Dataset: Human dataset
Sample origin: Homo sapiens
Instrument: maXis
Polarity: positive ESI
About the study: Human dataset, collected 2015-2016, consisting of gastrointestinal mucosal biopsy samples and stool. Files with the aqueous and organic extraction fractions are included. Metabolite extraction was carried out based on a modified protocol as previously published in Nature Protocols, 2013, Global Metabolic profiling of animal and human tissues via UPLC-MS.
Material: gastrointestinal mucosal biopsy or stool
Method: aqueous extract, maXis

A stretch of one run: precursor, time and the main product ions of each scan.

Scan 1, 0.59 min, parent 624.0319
393.9682 | 4
477.9880 | 5
540.0048 | 11
558.0157 | 4
622.0292 | 100

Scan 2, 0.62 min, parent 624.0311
393.9697 | 3
477.9884 | 4
540.0045 | 11
558.0153 | 4
622.0289 | 100

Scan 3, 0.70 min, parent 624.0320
455.9857 | 3
477.9874 | 5
540.0045 | 10
558.0143 | 4
622.0292 | 100

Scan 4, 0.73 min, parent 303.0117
102.0896 | 4
107.0593 | 17
108.0685 | 29
120.0782 | 4
145.0598 | 3
159.0791 | 6
168.0572 | 4
169.0623 | 8
170.0695 | 6
184.0742 | 4
185.0810 | 47
186.0889 | 100
187.0910 | 21
188.0983 | 3
204.0312 | 16
205.0334 | 5
206.0274 | 7
219.0416 | 6
221.0582 | 50
222.0615 | 16
223.0550 | 26
224.0583 | 4
240.1381 | 4
249.0975 | 3

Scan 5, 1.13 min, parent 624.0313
393.9697 | 3
475.9917 | 3
477.9873 | 5
540.0040 | 13
558.0150 | 4
622.0289 | 100

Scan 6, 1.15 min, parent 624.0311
477.9871 | 5
540.0045 | 12
558.0140 | 4
622.0284 | 100

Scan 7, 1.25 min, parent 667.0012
136.0599 | 5
152.0568 | 12
393.9693 | 5
455.9920 | 3
475.9920 | 3
477.9871 | 4
540.0078 | 8
622.0276 | 100
623.0292 | 17

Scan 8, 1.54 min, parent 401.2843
113.9621 | 16
115.9596 | 100
117.9564 | 25
120.0837 | 12
129.1004 | 14
131.9723 | 13
132.0813 | 10
133.9713 | 21
136.9062 | 10
139.0543 | 10
159.0914 | 22
169.9932 | 10
181.0631 | 10
204.9697 | 16
228.9123 | 13
229.9212 | 14
243.9347 | 19
245.9297 | 13
247.9273 | 12
269.9352 | 13
288.9297 | 10
296.9357 | 11
311.9426 | 12
316.9644 | 11
332.9372 | 21
355.8740 | 10
373.9610 | 11
393.9672 | 16

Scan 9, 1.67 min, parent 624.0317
477.9872 | 5
540.0046 | 11
558.0145 | 4
622.0288 | 100

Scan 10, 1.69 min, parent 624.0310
393.9694 | 3
477.9886 | 5
540.0045 | 12
558.0145 | 4
622.0289 | 100

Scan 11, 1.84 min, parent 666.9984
104.0511 | 3
152.0570 | 5
267.9413 | 3
349.7844 | 3
393.9659 | 3
393.9903 | 4
433.0492 | 3
455.9924 | 4
472.8826 | 4
478.0534 | 4
539.9990 | 12
542.0189 | 3
543.9828 | 3
550.7773 | 4
558.0151 | 8
620.9816 | 3
622.0266 | 100
622.0983 | 7
622.1735 | 3
622.3098 | 4
623.0326 | 20
624.0332 | 3

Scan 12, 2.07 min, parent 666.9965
136.0563 | 3
152.0570 | 6
301.0867 | 3
338.6510 | 4
408.8511 | 3
417.9485 | 3
457.9962 | 3
468.1953 | 3
477.9799 | 6
519.9942 | 3
538.5582 | 3
540.0043 | 13
541.1168 | 4
569.5382 | 3
597.1269 | 3
602.0215 | 4
622.0263 | 100
623.0304 | 29
624.0258 | 5
653.9363 | 4

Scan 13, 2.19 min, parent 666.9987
135.0311 | 4
136.0599 | 8
152.0563 | 5
373.9661 | 3
476.0002 | 4
492.2251 | 4
515.8397 | 3
519.9985 | 3
525.2044 | 3
540.0009 | 14
558.0122 | 6
602.0338 | 5
622.0275 | 100
623.0347 | 17

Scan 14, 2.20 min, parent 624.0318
477.9870 | 5
540.0046 | 12
558.0153 | 4
622.0286 | 100

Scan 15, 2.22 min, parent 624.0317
393.9689 | 4
475.9915 | 3
477.9879 | 4
540.0042 | 11
558.0155 | 4
622.0287 | 100

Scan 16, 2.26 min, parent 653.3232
112.0501 | 12
115.0876 | 13
119.0317 | 11
119.1597 | 13
136.0627 | 20
153.0603 | 13
158.0927 | 12
160.9980 | 12
175.1140 | 22
189.0722 | 11
199.1078 | 13
259.1083 | 18
274.1127 | 12
306.0439 | 11
337.0542 | 11
346.0691 | 13
382.2139 | 11
401.9073 | 11
403.1472 | 11
409.2328 | 12
433.2723 | 12
433.9899 | 12
440.9201 | 11
513.6883 | 14
585.2278 | 15
605.9996 | 11
621.8235 | 11
653.3234 | 100

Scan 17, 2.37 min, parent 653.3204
99.0715 | 10
101.0725 | 9
102.0535 | 10
108.9079 | 10
120.0800 | 14
131.0761 | 10
158.0886 | 13
159.0945 | 10
199.1072 | 9
216.1309 | 14
251.1171 | 9
259.1081 | 11
260.1027 | 10
277.1152 | 9
314.9424 | 11
361.1939 | 10
412.3796 | 11
435.1845 | 13
464.2128 | 9
481.9118 | 8
482.1606 | 9
500.1153 | 8
505.1332 | 9
508.0099 | 11
562.2655 | 12
582.6871 | 9
634.2875 | 11
653.3225 | 100

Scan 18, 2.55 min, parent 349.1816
91.0536 | 10
99.0616 | 10
112.0921 | 9
115.0876 | 10
129.0630 | 9
129.1021 | 24
133.0290 | 9
136.0626 | 12
139.0496 | 9
141.0669 | 11
143.0798 | 11
147.0753 | 10
159.0755 | 13
168.1143 | 9
171.0211 | 11
173.1287 | 15
175.1192 | 13
190.0509 | 9
197.1246 | 12
200.1069 | 10
202.0207 | 9
212.9951 | 10
213.0836 | 9
231.0737 | 9
252.0980 | 10
259.8141 | 9
302.0737 | 9
349.1811 | 100

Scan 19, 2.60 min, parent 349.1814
104.0551 | 7
110.0694 | 16
112.0857 | 7
119.0390 | 5
120.0816 | 8
129.1016 | 14
136.0710 | 5
143.1174 | 5
150.0091 | 5
164.0847 | 5
173.1276 | 9
175.1181 | 6
180.9027 | 5
183.1456 | 5
184.1548 | 6
188.0700 | 5
202.1381 | 5
209.0955 | 7
211.1021 | 6
212.0996 | 9
222.1347 | 6
225.1252 | 8
226.1172 | 7
243.0980 | 5
258.1435 | 5
272.1350 | 9
307.8814 | 6
349.1812 | 100

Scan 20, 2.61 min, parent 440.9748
93.9749 | 23
98.0237 | 32
110.0707 | 100
111.0697 | 31
121.0878 | 21
129.1017 | 28
132.0827 | 27
136.0655 | 41
152.0581 | 27
158.0982 | 36
159.0830 | 24
173.1294 | 39
175.1195 | 42
186.1245 | 23
198.1323 | 22
201.0853 | 21
209.1418 | 34
219.1112 | 27
226.1167 | 29
226.1531 | 29
235.0779 | 27
277.1158 | 23
295.1834 | 27
314.1879 | 21
320.2133 | 22
325.1929 | 24
342.1165 | 26
396.1619 | 29

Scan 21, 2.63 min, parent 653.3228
110.0693 | 7
115.0877 | 10
120.0798 | 21
158.0909 | 15
175.1182 | 10
176.1210 | 5
185.0901 | 7
203.1043 | 8
212.9689 | 5
216.1338 | 8
259.1054 | 10
259.1350 | 14
277.1154 | 7
300.1114 | 7
332.1571 | 6
360.1598 | 8
360.1892 | 10
381.4683 | 6
420.1376 | 5
425.1762 | 8
442.2389 | 6
461.2029 | 5
462.2020 | 7
585.3771 | 6
609.2929 | 6
635.3189 | 9
636.3390 | 6
653.3223 | 100

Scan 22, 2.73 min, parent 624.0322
393.9689 | 3
477.9883 | 5
540.0048 | 11
558.0148 | 4
622.0286 | 100

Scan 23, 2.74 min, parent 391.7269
110.0685 | 28
129.1017 | 40
130.0625 | 24
136.0623 | 100
137.0636 | 23
146.0610 | 24
157.1088 | 24
158.0897 | 35
171.0803 | 28
173.1253 | 23
175.1170 | 24
177.0985 | 27
209.0993 | 26
214.0934 | 28
216.0637 | 25
226.1547 | 23
228.1673 | 25
235.1166 | 29
243.0827 | 26
256.1383 | 27
271.1772 | 24
307.1316 | 24
327.1625 | 30
329.1757 | 25
341.1209 | 37
347.1877 | 31
368.2247 | 38
385.2511 | 33

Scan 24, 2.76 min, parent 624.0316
475.9917 | 3
477.9885 | 5
540.0047 | 12
558.0142 | 4
622.0288 | 100

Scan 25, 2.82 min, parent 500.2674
110.0717 | 37
120.0823 | 33
127.0857 | 26
129.1014 | 100
136.0743 | 32
152.0515 | 38
154.1060 | 27
155.0850 | 41
169.0964 | 23
183.1125 | 21
186.1210 | 18
195.0887 | 17
195.1101 | 31
199.1800 | 18
217.0826 | 24
223.1012 | 23
226.0761 | 17
226.1513 | 34
227.1140 | 30
234.1130 | 32
240.1279 | 22
252.1088 | 18
268.1623 | 18
296.1233 | 25
306.0425 | 23
334.0976 | 18
341.1931 | 22
351.1164 | 18

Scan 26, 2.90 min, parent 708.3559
129.0623 | 25
129.1024 | 100
157.0962 | 26
183.1483 | 33
185.1095 | 25
202.1157 | 22
203.0961 | 28
211.1438 | 25
212.1481 | 31
216.1048 | 24
216.1351 | 21
224.1170 | 28
231.0950 | 22
240.1345 | 24
258.1014 | 27
274.0992 | 21
292.1792 | 23
305.1377 | 22
313.1835 | 27
341.1791 | 28
369.1766 | 21
386.2037 | 24
480.2445 | 27
480.7390 | 30
592.2528 | 21
615.3282 | 23
622.0233 | 21
705.9741 | 22

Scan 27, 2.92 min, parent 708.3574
129.1018 | 100
130.0446 | 20
136.0610 | 35
139.0895 | 23
141.0639 | 34
183.1481 | 28
187.0698 | 28
195.1115 | 21
208.1078 | 18
216.1326 | 18
217.0827 | 23
230.1137 | 22
240.0986 | 22
240.1309 | 27
243.1385 | 26
259.1010 | 17
313.1866 | 23
325.1862 | 23
368.1906 | 25
463.2365 | 32
472.2216 | 19
480.2494 | 17
543.2799 | 27
571.2662 | 20
571.3143 | 19
586.3100 | 18
602.0215 | 18
622.0261 | 19

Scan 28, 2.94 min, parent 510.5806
110.0714 | 51
112.0845 | 27
129.0655 | 40
129.1010 | 29
136.0752 | 100
148.0632 | 40
152.0578 | 25
157.0620 | 38
157.0913 | 26
157.1295 | 33
169.0953 | 38
173.0947 | 26
175.1202 | 34
181.1058 | 32
195.1104 | 25
209.1032 | 44
217.0814 | 28
226.1192 | 24
240.1402 | 27
243.1138 | 24
244.1251 | 28
248.1186 | 24
266.1213 | 25
329.1854 | 25
333.1720 | 27
337.1963 | 31
398.1548 | 26
417.2497 | 26

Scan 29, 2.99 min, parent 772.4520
129.1017 | 19
136.0603 | 18
147.0802 | 18
152.0588 | 19
173.0932 | 17
240.0968 | 24
242.1836 | 16
260.1951 | 19
333.1503 | 13
342.1401 | 12
353.1759 | 18
371.1850 | 29
396.2392 | 14
399.2279 | 13
402.2657 | 18
412.2206 | 15
424.2151 | 16
442.2231 | 33
443.2252 | 17
458.1771 | 16
480.7565 | 14
496.2417 | 25
513.2628 | 47
554.2632 | 13
570.2885 | 13
626.3623 | 17
651.6260 | 13
772.4559 | 100

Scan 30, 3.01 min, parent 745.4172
106.9256 | 11
130.0518 | 12
152.0546 | 19
158.0933 | 11
203.1190 | 14
225.1198 | 18
228.1732 | 13
243.1478 | 12
248.1227 | 13
250.0900 | 16
253.1626 | 21
269.1955 | 12
326.1848 | 12
357.2217 | 12
382.1957 | 15
387.2032 | 14
416.6980 | 11
424.2507 | 14
466.2495 | 12
517.6882 | 13
539.1722 | 12
568.6566 | 12
617.3577 | 13
645.4148 | 12
664.2346 | 12
725.3810 | 14
735.4376 | 14
745.4141 | 100
